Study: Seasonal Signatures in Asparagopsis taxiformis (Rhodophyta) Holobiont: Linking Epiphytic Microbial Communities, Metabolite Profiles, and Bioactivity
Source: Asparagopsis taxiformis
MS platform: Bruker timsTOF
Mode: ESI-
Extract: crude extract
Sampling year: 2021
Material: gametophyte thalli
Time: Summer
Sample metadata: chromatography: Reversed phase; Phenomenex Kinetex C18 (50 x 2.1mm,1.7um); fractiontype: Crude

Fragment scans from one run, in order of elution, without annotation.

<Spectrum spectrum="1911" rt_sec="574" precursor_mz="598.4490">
<m_z>126.9049 169.0843 269.2482 270.2488 532.3709 533.3535 534.3506 535.3552 536.3412 598.4492</m_z>
<height>32 4 70 6 5 58 18 14 5 100</height>
</Spectrum>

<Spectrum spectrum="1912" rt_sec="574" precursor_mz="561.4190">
<m_z>126.9048 227.1992 241.2187 255.2284 256.2374 319.1951 333.2088 501.4222 561.4199</m_z>
<height>50 34 25 15 15 40 41 17 100</height>
</Spectrum>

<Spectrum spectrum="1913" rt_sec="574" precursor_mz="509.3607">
<m_z>126.9043 282.1976 282.2102 335.2907 433.2634 443.3509</m_z>
<height>55 100 71 69 61 55</height>
</Spectrum>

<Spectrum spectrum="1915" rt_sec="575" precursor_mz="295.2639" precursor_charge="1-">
<m_z>295.2637</m_z>
<height>100</height>
</Spectrum>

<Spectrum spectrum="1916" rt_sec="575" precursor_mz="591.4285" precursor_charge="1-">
<m_z>126.9057 161.0993 241.2186 257.2121 258.2156 259.2199 333.2092 349.2053 350.2096 533.3497 591.4297</m_z>
<height>10 3 15 93 16 2 8 37 6 7 100</height>
</Spectrum>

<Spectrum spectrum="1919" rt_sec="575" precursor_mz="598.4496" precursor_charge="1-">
<m_z>126.9045 269.2496 270.2563 533.3176 533.3483 534.3542 535.3474 579.4774 598.4482</m_z>
<height>32 73 5 5 66 32 18 5 100</height>
</Spectrum>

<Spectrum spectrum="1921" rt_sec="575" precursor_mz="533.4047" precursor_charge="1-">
<m_z>126.9041 219.0867 473.3839 474.3857 475.3837</m_z>
<height>7 4 100 30 6</height>
</Spectrum>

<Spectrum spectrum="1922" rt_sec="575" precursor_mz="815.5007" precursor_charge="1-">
<m_z>126.9043 281.2522 288.7836 813.4799 815.4985</m_z>
<height>100 6 5 19 89</height>
</Spectrum>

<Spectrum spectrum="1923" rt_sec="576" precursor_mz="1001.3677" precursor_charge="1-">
<m_z>126.9046 538.0096 591.4237 999.2957 1001.3697</m_z>
<height>36 7 8 8 100</height>
</Spectrum>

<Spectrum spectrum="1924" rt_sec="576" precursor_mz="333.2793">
<m_z>196.1420 333.2799</m_z>
<height>22 100</height>
</Spectrum>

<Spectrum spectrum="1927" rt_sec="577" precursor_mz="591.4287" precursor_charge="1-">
<m_z>126.9058 136.9898 161.0995 241.2165 242.2172 257.2122 258.2163 331.1956 333.2141 349.1767 349.2045 349.2253 350.2083 372.4371 533.3531 574.1546 591.4296</m_z>
<height>4 2 5 12 2 39 7 2 2 3 37 3 7 2 5 2 100</height>
</Spectrum>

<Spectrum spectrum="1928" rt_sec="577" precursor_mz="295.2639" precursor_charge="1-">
<m_z>295.2632</m_z>
<height>100</height>
</Spectrum>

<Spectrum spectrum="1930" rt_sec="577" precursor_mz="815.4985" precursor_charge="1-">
<m_z>126.9039 288.7804 688.4332 813.4819 815.4938</m_z>
<height>100 10 12 29 73</height>
</Spectrum>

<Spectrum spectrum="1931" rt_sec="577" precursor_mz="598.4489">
<m_z>126.9054 269.2257 269.2477 270.2490 482.1358 532.3771 533.2827 533.3503 534.3542 535.3530 536.3481 598.4523</m_z>
<height>31 6 63 5 7 6 7 100 35 17 9 62</height>
</Spectrum>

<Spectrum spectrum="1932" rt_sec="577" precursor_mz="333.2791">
<m_z>332.2707 333.2792</m_z>
<height>37 100</height>
</Spectrum>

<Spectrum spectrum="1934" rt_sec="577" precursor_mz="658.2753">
<m_z>126.9053 284.2586 611.3269 612.3300</m_z>
<height>100 10 21 12</height>
</Spectrum>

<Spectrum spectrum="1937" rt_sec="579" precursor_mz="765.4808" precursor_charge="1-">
<m_z>225.0066 765.4807</m_z>
<height>1 100</height>
</Spectrum>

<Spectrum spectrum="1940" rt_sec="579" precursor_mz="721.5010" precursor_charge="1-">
<m_z>126.9047 255.2327 256.2355 328.2866 677.4553 721.5011</m_z>
<height>16 46 9 3 2 100</height>
</Spectrum>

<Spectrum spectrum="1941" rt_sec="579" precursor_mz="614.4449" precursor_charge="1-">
<m_z>126.9051 206.0841 213.1865 281.2513 282.2497 283.2645 531.3685 534.3547 535.3515 536.3524 614.4439</m_z>
<height>52 6 6 7 13 22 9 16 12 9 100</height>
</Spectrum>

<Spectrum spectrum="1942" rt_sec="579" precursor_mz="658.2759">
<m_z>126.9044 284.2624 474.3865 594.3300</m_z>
<height>100 15 15 23</height>
</Spectrum>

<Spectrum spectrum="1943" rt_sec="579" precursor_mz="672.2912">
<m_z>126.9048 172.9085 284.2592 284.2775 285.2636 488.2561 611.3339</m_z>
<height>100 26 65 14 23 18 20</height>
</Spectrum>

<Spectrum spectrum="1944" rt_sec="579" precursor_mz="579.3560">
<m_z>243.1945 244.1997 533.3466 534.3522 577.4095</m_z>
<height>62 89 100 62 68</height>
</Spectrum>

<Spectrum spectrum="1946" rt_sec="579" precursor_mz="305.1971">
<m_z>219.0883 220.0882 289.1664 290.1711 305.1975</m_z>
<height>100 37 70 29 64</height>
</Spectrum>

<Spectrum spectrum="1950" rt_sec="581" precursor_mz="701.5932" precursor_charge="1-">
<m_z>126.9048 641.5721 642.5735 643.5732</m_z>
<height>5 100 56 12</height>
</Spectrum>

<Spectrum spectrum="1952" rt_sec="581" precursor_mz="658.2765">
<m_z>126.9055 142.0597 611.3157 656.4412 656.4576</m_z>
<height>100 14 26 14 37</height>
</Spectrum>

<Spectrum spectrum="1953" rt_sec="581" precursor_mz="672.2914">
<m_z>126.9044 284.2603 285.2585 305.0015 310.2390 448.2466 611.3285 611.3353</m_z>
<height>100 75 16 14 13 17 12 12</height>
</Spectrum>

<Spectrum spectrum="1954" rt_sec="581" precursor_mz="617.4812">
<m_z>126.9055 363.1865 531.3713 532.3751 601.4534 602.4533 615.4502 617.4785</m_z>
<height>89 86 100 50 95 55 55 38</height>
</Spectrum>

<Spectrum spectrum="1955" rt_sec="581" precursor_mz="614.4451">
<m_z>126.9049 195.1319 281.2480 282.2508 283.2458 283.2639 534.3516 535.3523 594.3180 612.4581 614.4449</m_z>
<height>100 16 63 27 19 28 43 20 16 14 89</height>
</Spectrum>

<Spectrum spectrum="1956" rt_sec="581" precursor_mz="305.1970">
<m_z>219.0863 220.0908 289.1635 305.1955</m_z>
<height>100 37 25 44</height>
</Spectrum>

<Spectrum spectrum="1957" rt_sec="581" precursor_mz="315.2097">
<m_z>255.2325 256.2326 269.2485</m_z>
<height>100 16 62</height>
</Spectrum>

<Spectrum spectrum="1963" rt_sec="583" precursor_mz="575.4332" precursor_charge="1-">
<m_z>126.9039 227.2016 239.2033 241.2161 252.7484 254.7462 257.2121 321.1755 333.2101 334.2128 573.4197 575.4340</m_z>
<height>9 6 6 37 7 7 10 13 83 19 14 100</height>
</Spectrum>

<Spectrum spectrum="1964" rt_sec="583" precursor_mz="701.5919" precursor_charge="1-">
<m_z>126.9046 255.2324 641.5723 642.5729 643.5718</m_z>
<height>6 2 100 57 12</height>
</Spectrum>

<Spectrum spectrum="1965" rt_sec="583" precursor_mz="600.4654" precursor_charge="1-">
<m_z>126.9050 269.2472 270.2520 271.2305 295.2625 534.3497 535.3563 598.4496 600.4650</m_z>
<height>100 49 6 2 5 15 8 4 44</height>
</Spectrum>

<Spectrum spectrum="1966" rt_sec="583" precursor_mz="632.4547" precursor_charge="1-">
<m_z>126.9054 282.2809 632.4548</m_z>
<height>31 9 100</height>
</Spectrum>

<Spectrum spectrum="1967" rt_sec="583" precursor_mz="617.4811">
<m_z>126.9043 361.1102 363.1859 364.1845 531.3704 532.3773 601.4320 601.4539 602.4527 617.4771</m_z>
<height>100 11 67 12 53 17 12 34 29 20</height>
</Spectrum>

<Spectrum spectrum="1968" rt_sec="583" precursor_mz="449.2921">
<m_z>363.1849 363.2173 364.1876 433.2616 434.2639 435.2598</m_z>
<height>100 9 52 85 30 15</height>
</Spectrum>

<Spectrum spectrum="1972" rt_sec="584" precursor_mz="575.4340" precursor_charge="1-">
<m_z>227.2006 239.2012 241.2169 269.2475 321.1719 333.2098 367.1666 552.6851 575.4339</m_z>
<height>11 23 43 14 10 84 9 11 100</height>
</Spectrum>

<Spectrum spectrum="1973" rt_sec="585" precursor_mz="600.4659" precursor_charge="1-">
<m_z>126.9049 126.9369 269.2479 534.3528 535.3534 536.3480 598.4527 600.4656</m_z>
<height>100 4 30 16 9 3 4 80</height>
</Spectrum>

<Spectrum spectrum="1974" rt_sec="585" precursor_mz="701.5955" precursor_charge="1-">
<m_z>126.9045 312.2872 641.5723 642.5737 643.5753</m_z>
<height>8 3 100 68 10</height>
</Spectrum>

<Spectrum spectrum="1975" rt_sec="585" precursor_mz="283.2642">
<m_z>282.2515 283.2645</m_z>
<height>5 100</height>
</Spectrum>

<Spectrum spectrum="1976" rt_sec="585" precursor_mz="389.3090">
<m_z>329.2878</m_z>
<height>100</height>
</Spectrum>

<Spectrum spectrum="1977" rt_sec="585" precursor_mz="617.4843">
<m_z>126.9046 144.1097 363.1841 364.1867 365.1802 531.3714 532.3785 533.3673 572.5228 601.4483 602.4259 602.4565 603.4476 615.4485</m_z>
<height>100 7 43 9 7 33 16 6 6 34 8 17 11 5</height>
</Spectrum>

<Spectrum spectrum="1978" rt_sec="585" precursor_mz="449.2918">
<m_z>165.0942 363.1848 364.1817 365.1788 405.2870 433.2602 434.2661 435.2456</m_z>
<height>7 100 17 7 11 54 12 8</height>
</Spectrum>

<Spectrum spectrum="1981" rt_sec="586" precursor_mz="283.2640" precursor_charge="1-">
<m_z>100.8731 283.2645</m_z>
<height>4 100</height>
</Spectrum>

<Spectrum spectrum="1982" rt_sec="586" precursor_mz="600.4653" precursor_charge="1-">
<m_z>126.9050 154.9280 269.2506 270.2499 295.2633 461.2859 534.3557 535.3546 536.3569 598.4446 600.4656</m_z>
<height>100 3 25 5 4 3 8 7 5 4 74</height>
</Spectrum>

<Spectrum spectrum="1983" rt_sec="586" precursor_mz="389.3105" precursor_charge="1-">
<m_z>329.2870 330.2815 330.2925</m_z>
<height>100 44 58</height>
</Spectrum>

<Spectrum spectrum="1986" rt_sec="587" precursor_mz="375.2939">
<m_z>299.0428</m_z>
<height>100</height>
</Spectrum>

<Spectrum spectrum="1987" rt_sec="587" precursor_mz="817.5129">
<m_z>126.9041 171.1010 281.2498 561.4200 817.5129</m_z>
<height>32 8 13 11 100</height>
</Spectrum>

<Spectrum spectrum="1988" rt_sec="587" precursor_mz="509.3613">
<m_z>113.9881 126.9039</m_z>
<height>57 100</height>
</Spectrum>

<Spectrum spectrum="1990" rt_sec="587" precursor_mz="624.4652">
<m_z>126.9056 295.2639 296.2682 562.3851 624.4640</m_z>
<height>100 74 16 11 40</height>
</Spectrum>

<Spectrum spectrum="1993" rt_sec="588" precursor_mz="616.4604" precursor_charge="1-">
<m_z>126.9044 138.9351 283.2380 283.2639 284.2645 363.1841 513.9592 531.3755 532.3716 601.4457 602.4575 614.4463 616.4602</m_z>
<height>19 1 1 1 1 6 2 6 1 6 3 3 100</height>
</Spectrum>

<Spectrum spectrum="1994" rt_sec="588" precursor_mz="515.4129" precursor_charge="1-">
<m_z>126.9055 188.1049 515.4128</m_z>
<height>4 3 100</height>
</Spectrum>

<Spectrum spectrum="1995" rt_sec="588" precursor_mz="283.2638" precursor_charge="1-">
<m_z>283.2633</m_z>
<height>100</height>
</Spectrum>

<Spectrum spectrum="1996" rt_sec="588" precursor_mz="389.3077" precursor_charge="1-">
<m_z>329.2887</m_z>
<height>100</height>
</Spectrum>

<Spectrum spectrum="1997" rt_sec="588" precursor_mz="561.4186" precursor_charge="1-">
<m_z>227.2017 228.2074 230.8708 241.2175 242.2210 255.2314 319.1928 333.2075 334.2126 347.2259 501.4157 561.4193</m_z>
<height>100 25 7 47 21 10 25 36 9 8 27 77</height>
</Spectrum>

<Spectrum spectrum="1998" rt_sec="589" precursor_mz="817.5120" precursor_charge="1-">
<m_z>126.9044 281.2479 815.4901 817.5132</m_z>
<height>81 39 11 100</height>
</Spectrum>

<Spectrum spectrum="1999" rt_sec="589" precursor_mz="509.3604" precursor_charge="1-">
<m_z>126.9041 363.1852 433.2628</m_z>
<height>100 58 51</height>
</Spectrum>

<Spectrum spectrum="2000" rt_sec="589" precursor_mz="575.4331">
<m_z>126.9053 227.2008 228.2226 241.2165 252.7531 307.1594 333.2093 334.2100 347.2242 348.2283 573.3979 575.4349</m_z>
<height>8 53 8 10 7 7 12 8 72 19 8 100</height>
</Spectrum>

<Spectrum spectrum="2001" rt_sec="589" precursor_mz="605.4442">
<m_z>126.9037 241.2184 363.2195 605.4429</m_z>
<height>36 16 24 100</height>
</Spectrum>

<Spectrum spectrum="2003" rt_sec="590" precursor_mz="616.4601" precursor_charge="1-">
<m_z>126.9044 283.2657 284.2594 284.2688 363.1809 364.1707 482.3626 531.3704 532.3735 601.4485 602.4453 613.7491 616.4603</m_z>
<height>48 2 2 2 4 2 1 8 3 9 2 2 100</height>
</Spectrum>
